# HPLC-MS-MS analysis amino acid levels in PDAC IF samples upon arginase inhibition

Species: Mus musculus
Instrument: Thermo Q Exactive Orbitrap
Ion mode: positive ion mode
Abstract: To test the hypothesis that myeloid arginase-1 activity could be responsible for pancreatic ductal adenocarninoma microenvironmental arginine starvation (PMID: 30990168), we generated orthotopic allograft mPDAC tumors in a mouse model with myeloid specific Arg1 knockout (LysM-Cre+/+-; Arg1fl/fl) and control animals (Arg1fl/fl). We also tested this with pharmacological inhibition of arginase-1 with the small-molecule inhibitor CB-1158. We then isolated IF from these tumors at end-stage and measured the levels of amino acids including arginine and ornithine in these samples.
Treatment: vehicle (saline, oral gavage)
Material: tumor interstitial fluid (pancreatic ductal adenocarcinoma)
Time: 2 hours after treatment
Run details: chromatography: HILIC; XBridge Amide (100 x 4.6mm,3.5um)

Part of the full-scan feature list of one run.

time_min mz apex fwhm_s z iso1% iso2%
10.16 453.981 4.4e5 13 - - -
10.16 328.935 3.1e5 26 - - -
10.16 144.985 2.6e5 29 - - -
10.16 390.993 2.3e5 21 - - -
10.16 104.008 2.2e5 25 - - -
10.16 472.996 2.0e5 17 - - -
10.16 306.953 1.5e5 23 - - -
10.16 187.017 1.2e5 13 - - -
10.16 202.959 9.6e4 13 - - -
10.16 253.025 6.6e4 11 - - -
10.16 427.990 5.5e4 9 - - -
10.16 216.984 5.2e4 19 - - -
10.18 390.936 6.3e5 24 - - -
10.18 246.933 4.0e5 31 - - -
10.18 376.941 3.4e5 16 - - -
10.18 332.951 2.8e5 14 - - -
10.18 350.918 2.4e5 27 - - -
10.18 267.993 2.4e5 24 - - -
10.18 104.953 1.7e5 16 - - -
10.18 349.996 1.2e5 21 - - -
10.18 450.958 1.2e5 24 - - -
10.18 310.931 1.1e5 21 - - -
10.18 393.285 9.0e4 226 - - -
10.18 414.954 8.8e4 14 - - -
10.18 309.937 8.7e4 20 - - -
10.18 436.962 7.9e4 14 - - -
10.20 75.057 3.5e5 17 - - -
10.20 77.091 6.4e4 176 - - -
10.23 383.951 6.2e4 11 - - -
10.23 283.018 5.8e4 15 - - -
10.25 398.923 1.4e5 14 - - -
10.25 178.993 9.8e4 42 - - -
10.25 152.022 9.4e4 14 - - -
10.25 130.958 9.3e4 24 - - -
10.25 180.086 5.8e4 21 - - -
10.28 250.949 7.9e5 16 - - -
10.28 210.956 7.1e5 16 - - -
10.28 344.984 6.4e5 51 - - -
10.28 294.938 2.6e5 16 - - -
10.28 76.039 2.2e5 238 - - -
10.28 167.058 1.6e5 7 - - -
10.28 272.957 1.4e5 16 - - -
10.28 329.967 1.4e5 19 - - -
10.28 250.178 1.2e5 7 - - -
10.28 268.188 1.2e5 10 - - -
10.28 392.916 1.0e5 13 - - -
10.28 375.097 9.2e4 7 - - -
10.28 117.084 8.6e4 143 - - -
10.28 442.961 8.5e4 19 - - -
10.28 134.069 8.4e4 9 - - -
10.28 151.084 7.6e4 22 - - -
10.28 178.059 7.4e4 19 - - -
10.28 387.952 7.2e4 12 - - -
10.28 171.021 6.7e4 17 - - -
10.28 160.958 5.9e4 13 - - -
10.28 89.069 5.6e4 10 - - -
10.28 274.910 4.5e4 12 - - -
10.30 262.981 7.9e5 48 1 9 -
10.30 156.042 5.4e5 6 - - -
10.30 126.102 4.6e5 12 - - -
10.30 268.915 4.1e5 21 - - -
10.30 202.943 4.0e5 16 - - -
10.30 362.094 3.9e5 6 - - -
10.30 200.068 3.5e5 6 - - -
10.30 126.022 3.0e5 9 - - -
10.30 184.094 2.9e5 9 - - -
10.30 132.077 2.8e5 9 - - -
10.30 147.998 2.8e5 23 - - -
10.30 266.923 2.7e5 12 - - -
10.30 160.133 2.6e5 7 - - -
10.30 226.930 2.6e5 15 - - -
10.30 162.112 2.5e5 7 - - -
10.30 258.110 2.5e5 9 - - -
10.30 180.978 2.4e5 66 - - -
10.30 148.060 2.1e5 66 - - -
10.30 169.986 2.0e5 7 - - -
10.30 284.889 1.9e5 12 - - -
10.30 316.920 1.9e5 16 - - -
10.30 258.936 1.7e5 15 - - -
10.30 154.058 1.6e5 9 - - -
10.30 186.912 1.6e5 19 - - -
10.30 324.907 1.5e5 15 - - -
10.30 305.949 1.4e5 21 - - -
10.30 204.940 1.4e5 20 - - -
10.30 360.958 1.4e5 25 - - -
10.30 262.907 1.4e5 17 - - -
10.30 192.024 1.4e5 9 - - -
10.30 218.917 1.3e5 18 - - -
10.30 181.120 1.2e5 10 - - -
10.30 227.016 1.2e5 22 - - -
10.30 310.912 1.2e5 13 - - -
10.30 187.070 1.0e5 30 - - -
10.30 270.912 9.5e4 14 - - -
10.30 265.111 8.8e4 6 - - -
10.30 92.110 8.5e4 192 - - -
10.30 406.909 8.0e4 12 - - -
10.30 351.975 7.7e4 10 - - -
10.30 332.894 7.3e4 10 - - -
10.30 366.891 6.9e4 17 - - -
10.30 219.946 6.7e4 16 - - -
10.30 265.931 6.6e4 18 - - -
10.30 129.055 5.9e4 188 - - -
10.30 348.926 5.9e4 9 - - -
10.30 323.002 5.8e4 22 - - -
10.30 137.071 5.5e4 18 - - -
10.30 178.009 5.3e4 12 - - -
10.30 288.930 4.9e4 10 - - -
10.30 282.896 4.5e4 13 - - -
10.30 248.912 3.9e4 10 - - -
10.32 223.946 4.2e5 22 - - -
10.32 180.904 3.0e5 30 - - -
10.32 234.917 2.3e5 13 - - -
10.32 247.964 1.9e5 16 - - -
10.32 302.973 1.2e5 21 - - -
10.32 226.904 1.2e5 13 - - -
10.32 296.918 1.2e5 10 - - -
10.32 243.949 9.0e4 19 - - -
10.32 337.899 9.0e4 13 - - -
10.32 80.954 8.4e4 31 - - -
10.32 124.937 7.3e4 20 - - -
10.32 313.936 7.2e4 10 - - -
10.32 120.940 6.2e4 13 - - -
10.32 292.876 5.5e4 13 - - -
10.32 244.870 5.2e4 12 - - -
10.32 286.942 4.8e4 21 - - -
10.32 329.910 4.5e4 12 - - -
10.35 168.946 3.2e5 13 - - -
10.35 211.273 2.0e5 19 - - -
10.35 153.063 9.6e4 25 - - -
10.35 162.899 7.2e4 30 - - -
10.35 203.962 4.8e4 39 - - -
10.35 146.170 4.4e4 13 - - -
10.35 286.868 4.4e4 12 - - -
10.35 236.998 4.0e4 16 - - -
10.35 120.080 3.5e4 104 - - -
10.37 205.035 6.1e5 28 - - -
10.37 75.057 4.0e5 105 - - -
10.37 122.945 2.6e5 33 - - -
10.37 183.974 2.1e5 32 - - -
10.37 249.045 1.5e5 49 - - -
10.37 184.920 1.5e5 21 - - -
10.37 304.007 1.1e5 19 - - -
10.37 283.967 1.0e5 25 - - -
10.37 250.891 1.0e5 15 - - -
10.37 327.008 9.8e4 18 - - -
10.37 202.886 8.1e4 25 - - -
10.37 348.990 7.8e4 16 - - -
10.37 242.878 6.0e4 18 - - -
10.37 215.175 5.7e4 12 - - -
10.37 206.027 5.5e4 56 - - -
10.37 318.947 5.0e4 21 - - -
10.37 220.914 4.8e4 18 - - -
10.37 259.922 4.8e4 33 - - -
10.37 220.971 4.7e4 9 - - -
10.37 220.071 4.5e4 10 - - -
10.37 343.979 4.2e4 15 - - -
10.37 84.057 4.1e4 103 - - -
10.37 222.888 3.9e4 19 - - -
10.37 154.215 3.4e4 59 - - -
10.40 160.901 5.0e5 40 - - -
10.40 188.175 1.1e5 98 - - -
10.40 305.027 1.1e5 25 - - -
10.40 261.130 9.8e4 53 - - -
10.40 348.069 7.9e4 76 - - -
10.40 263.938 5.1e4 16 - - -
10.42 201.964 6.2e5 39 - - -
10.42 144.030 5.6e4 47 - - -
10.42 142.032 5.0e4 42 - - -
10.42 170.057 3.8e4 33 - - -
10.42 143.118 3.8e4 9 - - -
10.45 239.920 5.1e4 56 - - -
10.45 146.171 4.9e4 27 - - -
10.45 238.937 3.9e4 47 - - -
10.47 96.922 4.9e5 68 - - -
10.47 98.919 1.5e5 78 - - -
10.47 217.104 1.1e5 85 - - -
10.47 257.197 3.4e4 9 - - -
10.50 278.955 1.9e5 82 - - -
10.50 143.030 1.4e5 49 - - -
10.50 283.045 1.2e5 31 - - -
10.50 187.155 8.1e4 18 - - -
10.50 184.062 5.3e4 27 - - -
10.50 321.922 5.1e4 30 - - -
10.50 304.161 4.8e4 13 - - -
10.50 142.021 4.7e4 17 - - -
10.50 259.961 4.2e4 73 - - -
10.50 245.115 3.8e4 101 - - -
10.50 299.941 3.6e4 55 - - -
10.50 298.137 3.5e4 13 - - -
10.50 238.862 3.4e4 21 - - -
10.50 218.860 3.3e4 9 - - -
10.52 179.982 3.5e5 71 - - -
10.52 156.077 3.0e5 72 - - -
10.52 158.922 2.8e5 83 - - -
10.52 276.155 1.4e5 21 - - -
10.52 198.088 5.7e4 47 - - -
10.52 261.976 4.4e4 16 - - -
10.52 142.086 3.6e4 86 - - -
10.55 268.029 5.3e4 17 - - -
10.55 89.071 3.2e4 11 - - -
